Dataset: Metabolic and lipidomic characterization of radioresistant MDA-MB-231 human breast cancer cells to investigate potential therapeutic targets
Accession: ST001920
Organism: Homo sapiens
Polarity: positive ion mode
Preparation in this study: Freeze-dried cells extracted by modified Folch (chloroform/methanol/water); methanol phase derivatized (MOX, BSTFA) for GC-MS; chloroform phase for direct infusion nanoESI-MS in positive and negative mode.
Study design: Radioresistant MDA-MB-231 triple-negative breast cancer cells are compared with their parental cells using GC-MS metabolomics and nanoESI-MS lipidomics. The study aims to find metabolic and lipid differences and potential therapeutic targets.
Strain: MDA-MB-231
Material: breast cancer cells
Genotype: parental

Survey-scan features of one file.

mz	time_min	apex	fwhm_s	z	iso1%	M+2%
792.8	1.67	1.8e4	5	-	-	-
1073.6	1.67	1.7e4	2	-	-	-
595.6	1.67	1.7e4	1	-	-	-
684.1	1.67	2.2e4	3	-	-	-
794.6	1.67	2.1e4	3	-	-	-
590.8	1.67	1.9e4	5	-	-	-
735.7	1.67	1.7e4	2	-	-	-
580.0	1.67	2.1e4	5	-	-	-
1040.1	1.67	2.1e4	1	-	-	-
522.5	1.67	2.0e4	9	-	-	-
1056.8	1.67	2.0e4	2	1	69	-
625.3	1.67	1.9e4	4	-	-	-
1037.3	1.67	1.7e4	2	-	-	-
791.5	1.67	1.6e4	8	-	-	-
586.2	1.67	1.6e4	7	-	-	-
610.0	1.67	3.4e4	9	-	-	-
808.5	1.67	2.5e4	7	-	-	-
703.5	1.67	2.4e4	5	-	-	-
789.9	1.67	2.2e4	1	-	-	-
612.5	1.67	1.8e4	3	-	-	-
896.7	1.67	1.7e4	4	-	-	-
630.8	1.67	1.6e4	8	-	-	-
1034.4	1.67	1.6e4	1	-	-	-
608.8	1.67	3.4e4	14	-	-	-
1035.6	1.67	2.0e4	9	-	-	-
776.4	1.67	2.0e4	1	-	-	-
632.7	1.67	1.8e4	2	-	-	-
1015.2	1.67	1.6e4	4	-	-	-
766.4	1.68	2.3e4	6	-	-	-
832.9	1.68	2.1e4	1	-	-	-
792.3	1.68	2.0e4	7	-	-	-
793.9	1.68	1.8e4	1	-	-	-
591.1	1.68	1.8e4	15	-	-	-
593.9	1.68	2.5e4	10	-	-	-
986.4	1.68	2.1e4	9	-	-	-
624.6	1.68	2.0e4	6	-	-	-
774.9	1.68	2.0e4	5	-	-	-
616.8	1.68	2.0e4	4	-	-	-
626.7	1.68	2.5e4	2	-	-	-
810.8	1.68	2.0e4	10	-	-	-
772.9	1.68	1.9e4	5	-	-	-
733.5	1.68	3.4e4	8	-	-	-
1036.2	1.68	2.8e4	3	-	-	-
640.5	1.68	1.8e4	4	-	-	-
750.4	1.68	1.7e4	9	-	-	-
480.7	1.68	1.7e4	1	-	-	-
625.4	1.69	1.8e4	4	-	-	-
780.4	1.69	1.7e4	4	-	-	-
615.0	1.69	2.6e4	2	1	61	-
532.2	1.69	2.3e4	8	-	-	-
799.2	1.69	2.2e4	10	-	-	-
1070.2	1.69	2.1e4	6	-	-	-
677.0	1.69	1.8e4	5	-	-	-
1013.9	1.69	3.4e4	2	-	-	-
985.3	1.69	2.6e4	6	1	69	-
810.1	1.69	1.8e4	1	-	-	-
752.5	1.69	1.7e4	3	-	-	-
797.9	1.69	1.6e4	5	-	-	-
985.9	1.69	1.6e4	2	-	-	-
814.7	1.69	3.4e4	3	-	-	-
833.0	1.69	3.1e4	8	1	61	-
782.6	1.69	3.1e4	8	-	-	-
607.9	1.69	2.3e4	7	-	-	-
1033.2	1.69	2.2e4	7	-	-	-
1168.5	1.69	1.9e4	0	-	-	-
686.9	1.69	1.7e4	2	-	-	-
769.5	1.69	1.6e4	5	-	-	-
608.7	1.69	3.4e4	13	-	-	-
684.1	1.69	2.0e4	4	-	-	-
623.0	1.69	1.8e4	5	-	-	-
593.5	1.69	1.7e4	1	-	-	-
686.2	1.69	1.7e4	8	-	-	-
746.5	1.70	3.1e4	8	1	63	-
734.8	1.70	3.1e4	1	-	-	-
772.5	1.70	2.4e4	3	-	-	-
616.7	1.70	1.9e4	14	-	-	-
564.3	1.70	1.9e4	1	-	-	-
632.9	1.70	1.9e4	5	-	-	-
1040.5	1.70	1.8e4	11	-	-	-
1028.5	1.70	1.7e4	4	-	-	-
578.2	1.70	2.9e4	1	-	-	-
768.4	1.70	2.2e4	2	1	74	-
815.3	1.70	2.1e4	4	-	-	-
1035.9	1.70	2.1e4	2	-	-	-
796.7	1.70	2.1e4	3	-	-	-
607.2	1.70	1.9e4	18	-	-	-
584.5	1.70	1.9e4	2	-	-	-
624.0	1.70	1.7e4	6	-	-	-
1027.9	1.70	1.7e4	3	1	71	-
816.3	1.70	2.3e4	5	-	-	-
774.3	1.70	2.0e4	6	-	-	-
809.5	1.70	2.0e4	5	-	-	-
1035.0	1.70	2.0e4	3	-	-	-
823.2	1.70	1.9e4	2	-	-	-
721.1	1.70	2.2e4	2	-	-	-
822.8	1.70	2.1e4	14	1	82	-
607.7	1.70	1.9e4	2	-	-	-
641.9	1.70	1.8e4	4	-	-	-
705.2	1.70	1.6e4	1	-	-	-
721.3	1.70	2.8e4	9	-	-	-
824.8	1.70	2.4e4	8	-	-	-
895.2	1.70	2.0e4	4	-	-	-
591.8	1.70	2.0e4	3	-	-	-
772.9	1.70	1.9e4	2	-	-	-
504.6	1.70	1.7e4	1	-	-	-
843.1	1.70	1.7e4	3	-	-	-
810.5	1.71	2.2e4	5	-	-	-
1008.7	1.71	2.2e4	8	-	-	-
807.5	1.71	1.9e4	3	-	-	-
744.6	1.71	1.8e4	5	1	57	-
1041.7	1.71	1.8e4	2	-	-	-
1041.6	1.71	1.8e4	1	-	-	-
610.3	1.71	3.2e4	7	-	-	-
703.5	1.71	2.4e4	9	-	-	-
706.5	1.71	2.4e4	5	-	-	-
825.0	1.71	2.2e4	12	1	68	-
815.7	1.71	2.2e4	3	-	-	-
814.7	1.71	2.2e4	10	-	-	-
591.2	1.71	1.7e4	2	-	-	-
735.5	1.71	1.7e4	7	-	-	-
835.2	1.71	1.9e4	5	1	80	-
778.4	1.71	1.8e4	6	-	-	-
523.1	1.71	1.7e4	9	-	-	-
820.6	1.71	3.1e4	3	-	-	-
612.2	1.71	2.1e4	1	-	-	-
799.3	1.71	1.9e4	4	-	-	-
748.4	1.71	2.2e4	5	-	-	-
1044.5	1.71	2.1e4	3	-	-	-
778.2	1.71	2.0e4	3	-	-	-
1169.5	1.71	1.8e4	3	-	-	-
596.9	1.71	1.7e4	3	-	-	-
1084.9	1.71	1.6e4	1	-	-	-
595.9	1.72	2.5e4	7	-	-	-
631.1	1.72	2.4e4	4	-	-	-
824.9	1.72	2.0e4	5	-	-	-
614.2	1.72	1.8e4	3	-	-	-
1156.1	1.72	1.7e4	2	-	-	-
797.4	1.72	1.7e4	3	-	-	-
579.4	1.72	2.9e4	5	-	-	-
609.1	1.72	2.9e4	3	-	-	-
1014.3	1.72	2.5e4	7	1	66	-
746.9	1.72	1.7e4	1	-	-	-
735.7	1.72	1.6e4	1	-	-	-
585.1	1.72	2.5e4	9	-	-	-
720.9	1.72	2.4e4	2	-	-	-
793.4	1.72	1.9e4	5	-	-	-
790.5	1.72	1.9e4	4	-	-	-
798.3	1.72	1.9e4	6	-	-	-
625.5	1.72	1.7e4	4	-	-	-
707.6	1.72	1.7e4	9	1	55	-
1009.1	1.72	3.3e4	5	-	-	-
622.4	1.72	1.8e4	4	-	-	-
822.3	1.72	1.8e4	4	-	-	-
795.7	1.72	1.7e4	10	-	-	-
811.4	1.72	1.7e4	6	-	-	-
796.6	1.72	2.2e4	8	-	-	-
657.4	1.72	1.8e4	3	-	-	-
599.1	1.72	1.8e4	2	-	-	-
836.5	1.73	2.4e4	1	-	-	-
703.4	1.73	2.2e4	11	-	-	-
585.1	1.73	2.2e4	7	-	-	-
617.6	1.73	1.7e4	4	-	-	-
504.6	1.73	2.1e4	3	-	-	-
794.9	1.73	1.8e4	2	-	-	-
687.2	1.73	1.8e4	3	-	-	-
1056.0	1.73	1.7e4	2	1	100	-
789.6	1.73	2.9e4	5	-	-	-
613.0	1.73	2.4e4	4	-	-	-
1086.8	1.73	1.7e4	1	-	-	-
772.5	1.73	2.1e4	6	-	-	-
607.0	1.73	1.9e4	8	-	-	-
780.6	1.73	1.7e4	5	-	-	-
808.6	1.73	2.4e4	4	-	-	-
608.1	1.73	2.4e4	3	-	-	-
669.1	1.73	1.7e4	1	-	-	-
834.5	1.74	2.1e4	13	-	-	-
600.3	1.74	1.9e4	3	-	-	-
784.3	1.74	1.8e4	1	-	-	-
794.4	1.74	1.6e4	4	-	-	-
818.0	1.74	3.1e4	10	-	-	-
718.6	1.74	2.8e4	4	-	-	-
575.8	1.74	2.6e4	3	-	-	-
985.6	1.74	2.0e4	3	-	-	-
744.5	1.74	1.9e4	8	-	-	-
773.8	1.74	1.7e4	5	-	-	-
1038.9	1.74	1.6e4	3	-	-	-
774.5	1.74	2.3e4	8	-	-	-
590.8	1.74	2.2e4	6	-	-	-
687.0	1.74	1.8e4	6	-	-	-
734.5	1.74	3.3e4	4	-	-	-
809.2	1.74	1.7e4	1	-	-	-
809.0	1.74	2.5e4	7	-	-	-
624.9	1.74	2.2e4	5	-	-	-
747.4	1.74	2.0e4	6	-	-	-
597.4	1.74	1.8e4	2	-	-	-
896.0	1.75	2.5e4	6	-	-	-
809.4	1.75	2.2e4	5	-	-	-
597.9	1.75	1.9e4	3	-	-	-
768.7	1.75	1.9e4	1	-	-	-
896.3	1.75	1.8e4	3	-	-	-
598.5	1.75	1.8e4	12	-	-	-
815.0	1.75	2.9e4	6	-	-	-
613.1	1.75	2.4e4	2	-	-	-
825.0	1.75	2.2e4	1	-	-	-
776.8	1.75	1.7e4	2	-	-	-
746.6	1.75	3.5e4	9	-	-	-
783.5	1.75	2.6e4	9	-	-	-
798.8	1.75	2.1e4	11	-	-	-
851.2	1.75	1.8e4	1	-	-	-
706.5	1.75	2.5e4	6	-	-	-
596.3	1.75	2.1e4	7	-	-	-
508.6	1.75	2.0e4	1	-	-	-
718.1	1.75	1.8e4	3	-	-	-
580.9	1.75	1.8e4	6	-	-	-
576.6	1.76	2.9e4	11	-	-	-
641.0	1.76	2.3e4	12	-	-	-
632.8	1.76	1.9e4	4	-	-	-
794.6	1.76	1.9e4	15	-	-	-
641.9	1.76	1.7e4	9	-	-	-
790.3	1.76	2.6e4	5	-	-	-
790.1	1.76	2.5e4	6	-	-	-
564.2	1.76	2.1e4	4	-	-	-
824.4	1.76	2.0e4	6	1	82	-
840.5	1.76	1.9e4	1	-	-	-
826.6	1.76	1.9e4	4	-	-	-
575.9	1.76	1.8e4	1	-	-	-
826.2	1.76	1.6e4	5	-	-	-
768.5	1.76	3.1e4	6	-	-	-
817.1	1.76	2.6e4	5	-	-	-
626.9	1.76	2.5e4	4	-	-	-
744.7	1.76	2.2e4	2	-	-	-
1169.3	1.76	1.8e4	3	-	-	-
633.0	1.76	1.8e4	6	-	-	-
1010.0	1.76	3.1e4	4	-	-	-
812.6	1.76	2.1e4	7	-	-	-
1069.6	1.76	1.8e4	4	-	-	-
522.7	1.76	1.8e4	11	-	-	-
1036.9	1.76	1.8e4	10	-	-	-
680.1	1.76	1.7e4	1	-	-	-
718.4	1.76	3.0e4	11	-	-	-
813.4	1.76	1.8e4	3	-	-	-
607.6	1.76	1.7e4	1	-	-	-
592.9	1.77	3.2e4	12	-	-	-
774.2	1.77	2.7e4	1	-	-	-
896.5	1.77	1.8e4	6	-	-	-
580.3	1.77	1.8e4	4	1	49	-
833.6	1.77	1.6e4	1	-	-	-
797.2	1.77	1.8e4	7	1	79	-
642.3	1.77	1.7e4	5	1	58	-
750.4	1.77	1.6e4	1	-	-	-
821.0	1.77	2.7e4	4	-	-	-
508.6	1.77	2.5e4	6	-	-	-
625.9	1.77	2.3e4	7	-	-	-
775.6	1.77	1.8e4	8	-	-	-
591.0	1.77	1.7e4	3	-	-	-
630.8	1.77	1.6e4	7	-	-	-
776.1	1.77	1.9e4	6	-	-	-
824.0	1.77	1.7e4	5	-	-	-
684.0	1.77	1.7e4	2	-	-	-
756.5	1.77	1.6e4	6	-	-	-
827.6	1.77	1.6e4	3	-	-	-
747.9	1.77	1.6e4	1	-	-	-
567.0	1.77	1.6e4	2	-	-	-
758.1	1.77	3.0e4	4	-	-	-
985.4	1.77	2.6e4	6	1	81	-
591.1	1.77	2.0e4	3	-	-	-
825.0	1.77	1.9e4	15	-	-	-
641.0	1.77	1.9e4	16	-	-	-
537.2	1.77	1.9e4	7	-	-	-
706.7	1.77	1.9e4	1	1	53	-
792.5	1.77	1.8e4	6	1	81	-
763.4	1.77	1.6e4	8	-	-	-
604.8	1.77	1.6e4	4	-	-	-
818.5	1.78	2.9e4	0	-	-	-
612.1	1.78	2.3e4	11	-	-	-
784.2	1.78	1.9e4	2	-	-	-
1015.2	1.78	1.8e4	2	-	-	-
622.8	1.78	1.7e4	2	-	-	-
614.6	1.78	1.7e4	5	-	-	-
1014.8	1.78	1.7e4	2	-	-	-
684.1	1.78	2.5e4	5	-	-	-
777.3	1.78	2.1e4	4	-	-	-
1168.3	1.78	1.8e4	9	-	-	-
1037.8	1.78	1.7e4	10	-	-	-
1073.0	1.78	1.6e4	1	-	-	-
822.5	1.78	2.2e4	14	-	-	-
1038.6	1.78	2.0e4	2	-	-	-
830.8	1.78	1.8e4	3	-	-	-
563.5	1.78	2.7e4	1	-	-	-
806.7	1.78	2.3e4	2	-	-	-
809.6	1.78	2.2e4	2	-	-	-
522.2	1.78	1.8e4	12	-	-	-
1014.4	1.78	3.2e4	12	-	-	-
507.3	1.78	3.1e4	2	-	-	-
783.6	1.78	2.6e4	6	-	-	-
625.0	1.78	2.3e4	10	-	-	-
640.8	1.79	1.8e4	2	-	-	-
752.4	1.79	1.6e4	3	-	-	-
670.1	1.79	1.6e4	2	-	-	-
785.8	1.79	3.5e4	3	-	-	-
504.6	1.79	2.0e4	3	-	-	-
894.9	1.79	1.9e4	2	-	-	-
795.6	1.79	1.8e4	5	-	-	-
600.9	1.79	1.8e4	4	-	-	-
835.0	1.79	1.7e4	3	-	-	-
579.7	1.79	2.1e4	5	-	-	-
631.0	1.79	2.1e4	7	-	-	-
985.1	1.79	2.1e4	9	-	-	-
1045.2	1.79	1.6e4	2	-	-	-
733.9	1.79	2.5e4	1	-	-	-
596.0	1.79	2.3e4	2	-	-	-
792.1	1.79	1.6e4	1	-	-	-
817.5	1.79	2.1e4	1	-	-	-
685.1	1.79	2.0e4	4	-	-	-
782.6	1.80	3.0e4	5	-	-	-
799.6	1.80	2.0e4	1	-	-	-
565.2	1.80	1.8e4	3	-	-	-
623.4	1.80	1.7e4	4	-	-	-
676.1	1.80	1.6e4	4	-	-	-
821.2	1.80	2.3e4	2	-	-	-
687.2	1.80	2.2e4	3	-	-	-
628.0	1.80	2.0e4	7	-	-	-
639.2	1.80	1.6e4	4	-	-	-
895.7	1.80	2.4e4	16	-	-	-
768.7	1.80	2.1e4	4	-	-	-
896.1	1.80	1.9e4	1	-	-	-
1039.4	1.80	1.8e4	4	-	-	-
1036.6	1.80	2.3e4	5	-	-	-
815.9	1.80	2.2e4	5	-	-	-
794.5	1.80	1.9e4	8	-	-	-
822.9	1.80	2.2e4	13	-	-	-
532.2	1.80	2.1e4	4	-	-	-
677.1	1.80	1.7e4	5	-	-	-
670.4	1.80	1.7e4	1	-	-	-
842.4	1.80	1.6e4	1	-	-	-
625.3	1.80	1.6e4	1	-	-	-
609.0	1.81	3.1e4	7	-	-	-
629.1	1.81	1.6e4	3	-	-	-
730.6	1.81	2.1e4	7	-	-	-
835.4	1.81	2.0e4	12	-	-	-
986.2	1.81	2.0e4	6	-	-	-
1071.3	1.81	1.9e4	1	-	-	-
706.4	1.81	1.7e4	2	-	-	-
789.5	1.81	3.2e4	2	-	-	-
747.5	1.81	2.2e4	11	-	-	-
591.2	1.81	2.1e4	3	-	-	-
791.0	1.81	1.8e4	7	-	-	-
592.9	1.81	3.0e4	1	-	-	-
820.4	1.81	3.0e4	1	-	-	-
704.6	1.81	2.2e4	11	-	-	-
598.4	1.81	1.8e4	10	-	-	-
791.4	1.81	1.8e4	6	-	-	-
579.2	1.81	3.0e4	7	-	-	-
759.0	1.81	2.8e4	1	-	-	-
627.0	1.81	2.3e4	9	-	-	-
895.8	1.81	2.1e4	5	-	-	-
671.1	1.81	1.9e4	6	-	-	-
735.5	1.81	1.6e4	5	-	-	-
1037.4	1.81	1.6e4	2	-	-	-
1009.3	1.82	3.3e4	8	-	-	-
1038.0	1.82	1.8e4	6	-	-	-
624.9	1.82	2.4e4	7	-	-	-
1057.4	1.82	2.2e4	1	-	-	-
897.5	1.82	1.8e4	1	-	-	-
596.8	1.82	1.6e4	6	-	-	-
748.4	1.82	2.3e4	11	-	-	-
799.3	1.82	2.0e4	1	-	-	-
1035.5	1.82	1.9e4	2	-	-	-
615.4	1.82	1.9e4	4	-	-	-
1071.6	1.82	1.7e4	7	-	-	-
816.5	1.83	2.9e4	11	-	-	-
613.2	1.83	2.6e4	6	-	-	-
985.6	1.83	2.3e4	8	-	-	-
585.3	1.83	2.0e4	4	-	-	-
896.6	1.83	1.7e4	10	-	-	-
610.0	1.83	3.0e4	6	-	-	-
599.0	1.83	2.2e4	5	-	-	-
1041.6	1.83	1.9e4	6	-	-	-
1013.8	1.83	3.1e4	2	-	-	-
758.9	1.83	3.0e4	1	-	-	-
593.1	1.83	2.8e4	5	-	-	-
564.2	1.83	2.4e4	6	-	-	-
768.4	1.83	2.7e4	2	-	-	-
806.5	1.83	2.3e4	1	-	-	-
706.5	1.83	2.1e4	4	-	-	-
720.2	1.83	3.0e4	2	-	-	-
810.5	1.83	2.4e4	9	1	73	-
1036.4	1.83	2.1e4	13	-	-	-
1072.2	1.83	1.8e4	6	1	70	-
825.9	1.83	1.6e4	7	1	60	-
1010.3	1.84	3.3e4	4	-	-	-
626.3	1.84	2.7e4	1	-	-	-
812.3	1.84	1.7e4	4	-	-	-
776.2	1.84	1.7e4	3	-	-	-
834.3	1.84	2.2e4	4	-	-	-
612.7	1.84	2.0e4	2	-	-	-
623.8	1.84	1.7e4	7	-	-	-
819.7	1.84	2.8e4	0	-	-	-
774.5	1.84	2.3e4	3	1	76	-
625.8	1.84	2.1e4	5	-	-	-
